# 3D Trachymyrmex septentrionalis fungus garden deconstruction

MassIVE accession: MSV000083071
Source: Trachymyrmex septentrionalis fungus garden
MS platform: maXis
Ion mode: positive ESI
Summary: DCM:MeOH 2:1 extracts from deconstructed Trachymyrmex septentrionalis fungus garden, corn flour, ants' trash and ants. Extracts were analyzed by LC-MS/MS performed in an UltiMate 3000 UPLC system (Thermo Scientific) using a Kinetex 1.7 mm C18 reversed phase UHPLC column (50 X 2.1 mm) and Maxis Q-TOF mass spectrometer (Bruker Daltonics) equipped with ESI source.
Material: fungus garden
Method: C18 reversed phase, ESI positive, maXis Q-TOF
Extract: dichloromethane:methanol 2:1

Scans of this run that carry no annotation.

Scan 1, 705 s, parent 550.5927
550.5899 / 1000;
356.3873 / 358;
296.3300 / 235;
357.3904 / 174;
285.0139 / 95;
267.2849 / 94;
477.2690 / 75;
123.1171 / 73;
297.3021 / 71;
267.2385 / 68;
502.4080 / 67;
211.2104 / 66;
535.5624 / 66;
109.0989 / 64;
534.6011 / 64;
126.0827 / 60;
258.0471 / 57;
185.0143 / 54;
547.5043 / 53;
178.9878 / 52;
298.3132 / 52;
263.2444 / 51;
300.3361 / 50

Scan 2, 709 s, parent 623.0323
623.0331 / 1000;
620.7057 / 935;
540.0079 / 932;
477.9834 / 370;
300.3262 / 318;
393.9712 / 289;
475.9881 / 283;
413.9738 / 219;
558.0207 / 203;
455.9941 / 166;
331.9573 / 164;
415.9755 / 151;
353.9559 / 146;
269.9428 / 143;
579.4481 / 136;
334.9333 / 128;
368.3950 / 125;
373.9687 / 105;
301.3305 / 99;
243.9369 / 91;
268.9842 / 91;
245.9405 / 87;
282.3207 / 87;
391.9788 / 83;
538.0137 / 82;
620.6310 / 82;
559.0248 / 82;
541.0062 / 79;
352.9515 / 77;
289.9484 / 76;
204.9733 / 73;
300.2731 / 73;
333.9561 / 72;
478.9713 / 68;
186.9458 / 67;
97.0677 / 63

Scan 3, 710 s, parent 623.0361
623.0295 / 1000;
540.0086 / 866;
620.7018 / 798;
300.3268 / 441;
393.9689 / 365;
477.9938 / 355;
558.0063 / 325;
475.9926 / 309;
455.9839 / 262;
204.9763 / 153;
457.9843 / 147;
282.2796 / 129;
541.0020 / 98;
247.9350 / 97;
351.9615 / 97;
301.3297 / 85;
352.9419 / 85;
415.9738 / 85;
620.6234 / 85;
602.0287 / 83;
311.9478 / 81;
329.9632 / 79;
331.9467 / 73;
292.9209 / 73;
289.9395 / 71;
374.0251 / 69;
542.0099 / 67;
255.1355 / 62;
391.9633 / 62;
287.9496 / 62;
149.0639 / 59;
291.9341 / 59;
621.5059 / 59;
191.9620 / 59;
413.9783 / 59;
478.9794 / 59

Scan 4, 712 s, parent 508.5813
508.5805 / 1000;
356.3878 / 385;
357.3887 / 119;
338.3749 / 53;
256.3003 / 46;
285.3289 / 20;
284.3257 / 19;
340.3841 / 17;
229.1608 / 16;
257.3114 / 15;
310.3513 / 14;
188.1279 / 14;
358.3871 / 14;
152.9896 / 13;
272.2908 / 13;
139.1115 / 12;
388.1741 / 12;
107.0864 / 12;
204.0240 / 12;
254.2509 / 11;
276.1939 / 11;
156.1394 / 10;
291.1603 / 10;
393.1840 / 10

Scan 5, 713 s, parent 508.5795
508.5795 / 1000;
356.3865 / 367;
338.3809 / 68;
357.3878 / 66;
256.2999 / 62;
284.3330 / 36;
285.3310 / 22;
340.3839 / 21;
111.1170 / 17;
200.2341 / 15;
217.0138 / 15;
505.3518 / 15;
311.0642 / 14;
293.1722 / 13;
176.9875 / 13;
354.3819 / 12;
254.2874 / 12;
185.1090 / 12

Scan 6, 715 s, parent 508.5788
508.5806 / 1000;
356.3881 / 396;
357.3906 / 95;
284.3252 / 44;
338.3764 / 44;
256.3005 / 20;
272.2960 / 19;
257.3054 / 14;
124.0757 / 12;
506.5712 / 11;
420.3407 / 11;
339.3697 / 10;
358.3940 / 10;
286.3353 / 10;
325.3643 / 10;
278.1286 / 9;
506.3297 / 9;
339.3976 / 9;
145.0119 / 9;
163.0723 / 9;
282.0950 / 9;
312.3711 / 9;
403.2385 / 8

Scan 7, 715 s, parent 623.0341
620.7045 / 1000;
623.0314 / 906;
540.0079 / 717;
477.9893 / 359;
393.9627 / 227;
300.3236 / 225;
558.0159 / 172;
301.3316 / 165;
476.0006 / 159;
413.9816 / 145;
332.9587 / 141;
541.0093 / 129;
311.9452 / 110;
455.9686 / 104;
478.9880 / 95;
620.6277 / 94;
300.2921 / 88;
312.3600 / 87;
340.3902 / 81;
331.9681 / 78;
243.9447 / 74;
245.9368 / 69;
289.9399 / 68;
226.9739 / 66;
539.9031 / 64;
411.9807 / 63;
581.4810 / 57;
147.1253 / 56;
457.9784 / 55;
340.3507 / 53;
351.9588 / 53;
171.0509 / 51;
329.9567 / 50;
616.9601 / 50;
553.2351 / 50;
329.9801 / 48

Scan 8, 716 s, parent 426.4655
338.3766 / 1000;
272.2949 / 546;
356.3864 / 476;
339.3810 / 231;
426.4668 / 211;
424.4847 / 181;
300.3260 / 151;
357.3888 / 151;
340.3921 / 86;
273.2971 / 84;
282.3137 / 64;
382.4435 / 38;
324.3657 / 38;
184.2069 / 36;
301.3284 / 32;
254.2816 / 31;
114.1319 / 29;
198.2204 / 27;
341.3954 / 25;
240.2677 / 23;
226.2530 / 22;
296.3287 / 21;
268.3003 / 20

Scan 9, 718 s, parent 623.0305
620.7036 / 1000;
623.0289 / 998;
540.0079 / 877;
300.3238 / 535;
393.9718 / 272;
475.9925 / 237;
413.9820 / 216;
477.9852 / 193;
558.0129 / 185;
455.9818 / 155;
300.2938 / 146;
415.9817 / 138;
301.3313 / 122;
621.4134 / 110;
282.3113 / 103;
331.9476 / 102;
496.0001 / 93;
457.9829 / 88;
557.9470 / 87;
353.9482 / 79;
282.2767 / 76;
289.9329 / 76;
290.9274 / 74;
351.9542 / 70;
541.0185 / 70;
99.9995 / 69;
411.9819 / 68;
188.0121 / 67;
494.0074 / 65;
204.9755 / 64;
334.9259 / 63;
168.0078 / 62;
209.9776 / 62;
559.0391 / 61;
273.2638 / 60;
145.9978 / 59

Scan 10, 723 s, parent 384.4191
328.3557 / 1000;
338.3755 / 443;
329.3617 / 280;
382.4339 / 112;
282.3105 / 104;
339.3827 / 67;
311.3492 / 66;
330.3689 / 66;
256.2992 / 55;
310.3502 / 45;
296.3385 / 42;
254.2818 / 37;
300.3217 / 33;
341.3903 / 30;
213.2421 / 24;
352.3962 / 24;
111.1048 / 23;
184.2068 / 21;
251.1267 / 21;
297.3227 / 21;
327.3822 / 21;
203.1001 / 21;
227.1105 / 21;
324.3632 / 21

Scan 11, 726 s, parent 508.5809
508.5814 / 1000;
356.3881 / 267;
357.3946 / 34;
284.3267 / 20;
338.3762 / 15;
256.3009 / 14;
506.5650 / 9;
505.3307 / 7;
283.2703 / 6

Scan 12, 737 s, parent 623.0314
623.0308 / 1000;
540.0054 / 921;
477.9894 / 371;
558.0174 / 294;
393.9722 / 217;
475.9894 / 169;
413.9747 / 156;
541.0121 / 147;
415.9720 / 144;
455.9870 / 134;
331.9521 / 119;
353.9576 / 81;
351.9593 / 74;
478.9831 / 70;
287.9478 / 66;
333.9448 / 58;
457.9832 / 58;
216.9234 / 56;
289.9430 / 50;
559.0231 / 47;
414.9627 / 40;
247.9328 / 37;
269.9383 / 37;
290.9243 / 37;
411.9758 / 37;
373.9610 / 37;
125.9934 / 36;
395.9620 / 36;
248.9797 / 34

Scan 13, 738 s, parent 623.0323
540.0061 / 1000;
623.0328 / 800;
477.9896 / 333;
558.0139 / 313;
475.9927 / 230;
455.9874 / 205;
393.9709 / 195;
331.9545 / 175;
413.9770 / 155;
415.9749 / 107;
541.0056 / 106;
351.9588 / 78;
289.9430 / 69;
333.9477 / 59;
353.9582 / 57;
269.9392 / 49;
559.0230 / 49;
457.9843 / 47;
478.9933 / 47;
287.9480 / 47;
311.9413 / 47;
245.9348 / 47;
290.9275 / 42;
329.9572 / 40;
395.9627 / 37;
158.9648 / 37;
352.9421 / 36;
620.7015 / 35;
216.9214 / 33

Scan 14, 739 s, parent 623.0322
623.0342 / 1000;
540.0062 / 978;
477.9892 / 386;
558.0173 / 338;
475.9922 / 217;
393.9717 / 195;
415.9734 / 153;
413.9761 / 152;
455.9885 / 132;
351.9610 / 122;
541.0114 / 110;
331.9557 / 108;
289.9451 / 83;
457.9857 / 57;
290.9278 / 56;
478.9940 / 54;
559.0192 / 45;
373.9666 / 44;
395.9687 / 43;
333.9504 / 41;
287.9435 / 39;
292.9264 / 38;
353.9543 / 38;
269.9397 / 35;
204.9744 / 34

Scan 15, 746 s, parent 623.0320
623.0328 / 1000;
540.0067 / 910;
477.9893 / 412;
558.0167 / 332;
455.9868 / 225;
475.9939 / 220;
393.9699 / 180;
413.9765 / 148;
415.9716 / 140;
331.9543 / 127;
541.0085 / 122;
351.9616 / 74;
457.9835 / 60;
353.9563 / 55;
289.9455 / 54;
478.9831 / 47;
291.9406 / 45;
391.9700 / 44;
287.9455 / 43;
269.9364 / 37;
333.9524 / 37

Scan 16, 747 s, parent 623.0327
623.0325 / 1000;
540.0059 / 930;
477.9887 / 390;
558.0161 / 312;
475.9935 / 230;
393.9711 / 208;
455.9876 / 191;
415.9719 / 144;
413.9769 / 125;
331.9537 / 105;
541.0078 / 101;
351.9594 / 68;
457.9840 / 61;
287.9466 / 46;
478.9853 / 46;
373.9651 / 45;
353.9582 / 43;
289.9427 / 39;
559.0215 / 39;
333.9500 / 38;
269.9359 / 36;
352.9455 / 35;
291.9363 / 35;
247.9328 / 34

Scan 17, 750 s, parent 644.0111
644.0063 / 1000;
622.0290 / 281;
244.8625 / 78;
438.7185 / 72;
525.3168 / 69;
518.2314 / 67;
469.6738 / 66;
554.5927 / 65;
246.8603 / 60;
389.0210 / 59;
439.9935 / 59;
382.7911 / 58;
336.8042 / 53;
614.0690 / 53;
576.6513 / 53;
248.9363 / 52;
282.8843 / 52;
385.6941 / 52;
602.0214 / 48;
326.9230 / 47

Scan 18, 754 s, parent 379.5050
133.9710 / 1000;
115.9598 / 672;
151.9821 / 619;
373.9607 / 348;
331.2164 / 277;
131.9785 / 266;
333.9408 / 203;
355.9573 / 166;
135.9764 / 153;
247.9412 / 151;
289.9545 / 143;
355.2229 / 134;
152.9835 / 131;
353.9583 / 125;
281.8245 / 124;
240.9142 / 121;
356.1949 / 119;
175.9818 / 117;
125.9912 / 110;
256.8983 / 108;
277.9614 / 107;
316.9827 / 103;
328.8553 / 97;
355.1912 / 96;
308.9769 / 94;
332.2236 / 93;
306.8568 / 92;
313.1451 / 91;
357.9874 / 91;
375.9612 / 89;
340.0161 / 88

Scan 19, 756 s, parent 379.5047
133.9701 / 1000;
151.9820 / 535;
115.9610 / 444;
337.2037 / 215;
131.9736 / 207;
373.9611 / 195;
331.2138 / 182;
331.9461 / 161;
355.1988 / 161;
134.9736 / 134;
149.9830 / 129;
202.1068 / 109;
268.9261 / 106;
311.9500 / 98;
334.9411 / 95;
113.9686 / 91;
177.9829 / 87;
125.9941 / 83;
227.9936 / 82;
351.9672 / 81;
250.9734 / 77;
156.9868 / 75;
242.9286 / 71;
118.9684 / 70;
250.9360 / 69;
284.1865 / 69;
376.9436 / 69;
335.1603 / 68;
289.9789 / 68;
310.9895 / 68;
330.8484 / 67

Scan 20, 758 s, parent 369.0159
202.1046 / 1000;
327.9541 / 992;
212.9087 / 840;
124.0858 / 710;
181.0439 / 702;
100.9729 / 664;
353.9655 / 656;
311.9535 / 641;
309.0042 / 626;
334.3543 / 626;
260.8979 / 618;
270.9656 / 603;
316.8485 / 603;
138.9925 / 595;
355.9548 / 573

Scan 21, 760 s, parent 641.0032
602.0236 / 1000;
641.0048 / 364;
603.0268 / 187;
540.0038 / 132;
622.0178 / 125;
621.9736 / 85;
322.8601 / 77;
393.9745 / 77;
464.8326 / 77;
541.7028 / 77;
486.8263 / 74;
250.9348 / 73;
299.9853 / 73;
478.9953 / 73;
526.8071 / 73;
511.3876 / 72;
238.9143 / 71;
339.2169 / 71;
158.9709 / 70;
518.7356 / 67;
219.0260 / 65;
269.9491 / 65;
457.2379 / 65;
374.8380 / 63;
602.1012 / 62;
431.1326 / 61;
553.7017 / 61;
456.0197 / 60;
281.1794 / 59;
300.9079 / 59;
377.9705 / 59;
431.1033 / 59;
613.0732 / 59;
255.0291 / 58;
518.0109 / 57

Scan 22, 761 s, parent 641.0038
602.0207 / 1000;
641.0000 / 216;
603.0251 / 159;
582.0142 / 139;
517.9990 / 92;
622.0244 / 90;
519.9922 / 76;
604.0355 / 59;
562.0063 / 51;
250.9469 / 50;
297.9894 / 46;
174.8988 / 44;
411.3109 / 44;
318.9715 / 42;
634.8604 / 42;
191.1032 / 40;
544.1825 / 40;
113.9663 / 39;
369.7152 / 39;
522.0337 / 39;
173.1018 / 38;
637.9821 / 38;
438.2415 / 36;
540.0248 / 36;
542.0378 / 35;
467.9131 / 34

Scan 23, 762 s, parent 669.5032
622.0225 / 1000;
602.0195 / 230;
623.0317 / 210;
540.0197 / 137;
621.9641 / 84;
648.9736 / 72;
603.0383 / 64;
624.0348 / 54;
582.0092 / 48;
135.1152 / 43;
519.9939 / 40;
625.9941 / 40;
641.0052 / 40;
659.5067 / 38;
489.8284 / 38;
518.0254 / 38;
601.7065 / 38;
238.9081 / 37;
562.0025 / 37;
455.9855 / 36;
475.9792 / 35;
639.0063 / 35;
326.9755 / 35;
393.9817 / 35;
335.1626 / 34;
336.9199 / 34;
388.8829 / 34;
548.9120 / 34;
583.3798 / 34;
413.9833 / 33;
619.9516 / 33;
564.6896 / 32;
168.0022 / 31;
594.7435 / 31;
494.1397 / 31;
497.8481 / 31

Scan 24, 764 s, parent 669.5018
622.0285 / 1000;
602.0223 / 462;
540.0057 / 266;
623.0286 / 233;
641.0007 / 75;
603.0236 / 69;
477.9912 / 44;
573.9352 / 41;
623.9986 / 40;
300.9181 / 38;
585.9615 / 38;
540.8865 / 38;
582.0200 / 38;
250.9442 / 37;
369.1628 / 37;
449.3239 / 36;
622.2437 / 36;
622.4329 / 35;
648.9994 / 35;
268.9566 / 34;
519.3425 / 33;
650.4792 / 33;
282.8759 / 32;
418.9885 / 32;
519.2190 / 32;
641.5084 / 31;
621.9175 / 31;
329.8451 / 30;
246.9238 / 29;
474.8176 / 29;
125.9932 / 29;
520.0073 / 29;
179.0519 / 28;
498.7740 / 28;
648.4395 / 28;
308.9432 / 27

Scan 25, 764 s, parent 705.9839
644.0116 / 1000;
705.9816 / 583;
602.0270 / 414;
622.0320 / 395;
645.0119 / 189;
603.0204 / 97;
582.0234 / 95;
681.9883 / 67;
540.0414 / 66;
408.9164 / 62;
703.9926 / 62;
521.8396 / 55;
572.6935 / 55;
685.9618 / 55;
580.9604 / 53

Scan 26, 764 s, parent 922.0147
922.0140 / 1000;
622.0209 / 222;
321.8393 / 67;
705.9893 / 65;
294.9603 / 56;
550.7769 / 56;
214.9143 / 55;
515.7664 / 52;
218.9468 / 51;
175.9905 / 50;
651.6413 / 50;
435.8493 / 49;
338.2044 / 48;
670.8486 / 48;
702.0780 / 44;
240.1072 / 43;
497.3334 / 43;
504.9249 / 43;
887.7128 / 43;
122.8381 / 42;
396.9937 / 42;
643.9940 / 42;
748.1378 / 41;
617.7814 / 40;
623.0698 / 40;
650.7291 / 40;
706.9905 / 40;
168.9536 / 40;
698.7064 / 40;
355.0618 / 39

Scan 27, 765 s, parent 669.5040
622.0298 / 1000;
602.0212 / 478;
623.0336 / 224;
540.0009 / 118;
603.0206 / 94;
477.9885 / 72;
641.0029 / 56;
621.9467 / 51;
624.0229 / 45;
519.0978 / 42;
617.0284 / 41;
648.9860 / 41;
558.7447 / 40;
582.0411 / 40;
610.8137 / 39;
218.9129 / 38;
543.7837 / 37;
355.9596 / 36;
393.9697 / 34;
584.8909 / 34;
631.9251 / 34;
280.9592 / 33;
604.0563 / 33;
490.7894 / 33;
613.8105 / 33;
232.9113 / 32;
532.8541 / 32;
506.1257 / 31;
184.1775 / 30;
270.9319 / 30;
519.9902 / 30;
466.1458 / 30;
628.2292 / 29;
638.2409 / 29;
627.7593 / 29

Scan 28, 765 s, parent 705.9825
644.0084 / 1000;
705.9799 / 530;
602.0195 / 349;
622.0266 / 192;
455.9932 / 91;
603.0248 / 89;
623.0215 / 77;
582.0181 / 75;
394.0157 / 73;
549.0032 / 69;
643.8898 / 69;
539.9973 / 69;
164.0235 / 68;
371.0987 / 63;
331.1495 / 61;
511.9652 / 59;
625.9828 / 59;
283.0925 / 56;
645.0162 / 56;
165.9501 / 56;
637.9768 / 56;
500.9988 / 54;
523.5917 / 54;
538.0347 / 53;
551.9055 / 52;
394.9863 / 50;
516.7671 / 50;
192.9141 / 49;
666.9249 / 49

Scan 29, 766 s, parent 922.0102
922.0127 / 1000;
622.0275 / 162;
623.0269 / 51;
705.9975 / 48;
590.9143 / 45;
110.1161 / 43;
301.1343 / 40;
337.0126 / 36;
289.9257 / 35;
453.9547 / 35;
454.7733 / 34;
254.9328 / 33;
409.7608 / 33;
539.9999 / 33;
596.1480 / 32;
177.9844 / 32;
252.8526 / 32;
602.0241 / 31;
692.4995 / 31;
540.9184 / 30;
546.1753 / 30;
789.9689 / 30;
302.0981 / 28;
420.8109 / 28;
799.2605 / 28

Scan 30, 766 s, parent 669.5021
622.0284 / 1000;
602.0273 / 293;
623.0273 / 143;
603.0222 / 88;
540.0015 / 73;
623.0735 / 62;
648.9990 / 57;
477.9821 / 30;
539.3727 / 28;
604.0241 / 27;
577.1775 / 26;
559.7440 / 24;
562.0146 / 24;
641.0165 / 23;
642.0151 / 22;
320.8401 / 22;
624.0315 / 22;
640.9553 / 22;
297.0840 / 21;
588.6644 / 21;
658.9947 / 21

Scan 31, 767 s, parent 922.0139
922.0117 / 1000;
622.0325 / 124;
644.0112 / 97;
513.9113 / 82;
546.7852 / 55;
711.9554 / 54;
539.9918 / 44;
795.8322 / 42;
729.9399 / 40;
550.5449 / 40;
598.7763 / 40;
622.8427 / 40;
687.3108 / 40;
475.8947 / 39;
790.0102 / 39;
584.7249 / 38;
685.9600 / 38;
359.0635 / 37;
621.5772 / 36;
695.9651 / 36;
779.0367 / 36

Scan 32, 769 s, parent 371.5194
247.9368 / 1000;
313.9406 / 600;
331.9596 / 574;
155.0064 / 448;
355.9541 / 407;
353.9584 / 405;
290.9806 / 355;
270.9812 / 298;
290.9255 / 289;
266.9297 / 287;
350.9536 / 281;
297.9925 / 270;
100.9688 / 266;
332.9310 / 266;
212.9169 / 259;
229.9238 / 257;
309.9613 / 248

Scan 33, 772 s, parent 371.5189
270.9830 / 1000;
136.9937 / 985;
353.9577 / 703;
245.9419 / 678;
311.9669 / 629;
162.9986 / 530;
265.9520 / 515

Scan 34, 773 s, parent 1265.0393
644.0154 / 1000;
622.0334 / 292;
645.0173 / 228;
623.0515 / 61;
793.6877 / 58;
262.1859 / 56;
1048.0553 / 53;
538.7615 / 52;
441.1646 / 51;
608.2121 / 51;
882.6118 / 51;
1168.3413 / 48;
609.6809 / 44;
931.7163 / 44;
176.0561 / 43;
1132.3105 / 43

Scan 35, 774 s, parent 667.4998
622.0307 / 1000;
602.0224 / 480;
540.0056 / 368;
623.0323 / 279;
659.9731 / 91;
520.0070 / 87;
477.9775 / 77;
541.0102 / 62;
499.9944 / 57;
475.9982 / 56;
640.9832 / 54;
624.0474 / 49;
648.9871 / 49;
657.0019 / 46;
426.8276 / 46;
562.0098 / 46;
582.0040 / 42;
330.0067 / 40;
521.9858 / 40;
638.9511 / 40;
558.0225 / 39;
455.9924 / 39;
603.0430 / 38;
282.9185 / 38;
432.8018 / 37;
415.9761 / 36;
542.0037 / 36;
333.9514 / 35;
553.3409 / 34;
436.8692 / 34;
563.3926 / 32;
638.0104 / 32;
356.0560 / 31;
538.0156 / 31;
385.0903 / 31;
555.6936 / 31

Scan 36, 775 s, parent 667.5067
622.0272 / 1000;
602.0245 / 435;
540.0009 / 140;
623.0399 / 128;
478.0007 / 97;
331.9527 / 72;
353.9525 / 67;
582.0150 / 61;
624.0405 / 57;
415.9765 / 57;
603.0230 / 56;
659.9788 / 54;
631.0184 / 42;
312.8526 / 40;
542.0177 / 38;
558.0223 / 37;
455.9858 / 35;
621.8141 / 35;
594.8901 / 34;
459.1463 / 34;
520.0011 / 33;
640.9719 / 33;
351.9539 / 32;
232.0537 / 32;
608.9702 / 30;
331.0627 / 29;
432.9879 / 29;
539.9433 / 28;
149.0033 / 28;
541.0161 / 28;
543.0108 / 28;
637.9709 / 28;
475.9911 / 27;
275.9734 / 27;
562.0609 / 27;
615.0318 / 26

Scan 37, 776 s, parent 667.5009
622.0297 / 1000;
540.0076 / 454;
602.0181 / 353;
623.0266 / 230;
558.0118 / 87;
477.9858 / 75;
519.9874 / 75;
641.0141 / 64;
519.0105 / 60;
584.5596 / 54;
603.0736 / 52;
460.9772 / 48;
290.9362 / 47;
641.9872 / 47;
582.0161 / 46;
559.0636 / 45;
637.9660 / 45;
518.0113 / 44;
246.9812 / 44;
393.9745 / 43;
451.8077 / 43;
351.9558 / 42;
641.5276 / 42;
475.9795 / 41;
615.9488 / 41;
291.9407 / 40;
456.0199 / 40;
456.9743 / 38;
314.9441 / 37;
378.3033 / 37;
496.8678 / 37;
467.7602 / 36;
470.7460 / 36;
573.2890 / 36;
207.9484 / 36

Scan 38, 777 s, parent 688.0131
602.0236 / 1000;
540.0050 / 551;
520.0003 / 193;
582.0292 / 175;
477.9846 / 136;
622.0252 / 125;
675.9481 / 118;
603.0288 / 95;
541.0070 / 87;
648.9907 / 85;
393.9676 / 82;
649.9896 / 79;
413.9785 / 79;
628.9844 / 64;
673.9524 / 64;
639.0002 / 60;
133.9733 / 52;
655.9486 / 51;
619.9951 / 50;
456.0112 / 47;
457.9752 / 44;
478.9918 / 44;
627.9884 / 43;
649.4900 / 43;
623.0309 / 41;
538.0021 / 40;
435.9688 / 39;
191.9600 / 39;
618.9775 / 39;
415.9826 / 38;
499.9791 / 37;
517.9994 / 36;
520.9986 / 35;
641.0173 / 34;
615.9823 / 33;
677.9724 / 33

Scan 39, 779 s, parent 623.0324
540.0063 / 1000;
623.0320 / 939;
477.9897 / 380;
558.0172 / 340;
475.9940 / 239;
393.9691 / 217;
455.9867 / 194;
415.9714 / 147;
413.9767 / 144;
541.0107 / 108;
331.9536 / 106;
351.9592 / 79;
457.9829 / 70;
289.9431 / 70;
353.9568 / 45;
395.9647 / 45;
269.9379 / 45;
329.9568 / 44;
291.9395 / 42;
290.9280 / 42;
287.9472 / 41;
478.9885 / 41;
125.9935 / 37;
333.9491 / 37;
373.9634 / 37;
349.9658 / 36;
391.9754 / 35

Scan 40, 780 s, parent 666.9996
622.0314 / 1000;
602.0215 / 204;
623.0284 / 179;
540.0106 / 151;
477.9911 / 55;
641.0150 / 52;
603.0330 / 45;
624.0430 / 45;
449.7042 / 36;
415.9760 / 32;
621.9076 / 31;
237.1158 / 29;
479.0202 / 29;
507.4483 / 28;
472.1193 / 28;
648.4890 / 26;
658.0060 / 26;
419.0580 / 25;
628.9750 / 24
